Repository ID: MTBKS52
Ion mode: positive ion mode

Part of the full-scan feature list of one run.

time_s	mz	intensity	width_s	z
720	389.827	4.1e0	3	-
720	410.349	3.6e1	6	-
720	143.961	3.4e1	6	-
720	128.954	3.2e1	7	-
720	113.017	2.6e1	9	-
720	153.983	1.4e1	5	-
720	372.284	4.1e0	3	-
720	224.983	3.0e0	4	-
721	178.995	8.1e0	5	-
722	125.971	8.6e0	3	-
722	110.520	8.1e0	4	-
723	528.409	1.6e1	5	-
723	114.970	1.1e1	3	-
723	124.954	6.1e0	2	-
723	100.957	4.4e0	3	-
723	440.370	3.2e1	4	-
723	112.520	2.2e1	10	-
723	469.378	5.1e0	4	-
723	630.490	3.0e0	6	-
724	138.979	1.4e1	4	-
724	482.402	6.3e0	5	-
724	651.654	4.1e0	3	-
724	415.314	2.4e1	4	-
724	291.252	1.6e1	5	-
724	124.957	8.1e0	3	-
724	101.968	5.1e0	4	-
724	586.438	4.1e0	7	-
725	402.296	1.4e1	7	-
725	101.069	1.1e1	5	-
725	101.507	9.1e0	18	-
726	112.954	1.1e1	5	-
726	396.345	3.1e1	3	-
726	200.003	6.1e0	4	-
726	100.962	5.1e0	3	-
727	101.508	7.1e0	3	-
727	117.931	4.1e0	6	-
727	112.369	3.0e0	3	-
727	454.293	3.1e1	5	-
727	169.983	1.1e1	5	-
727	242.889	1.0e1	6	-
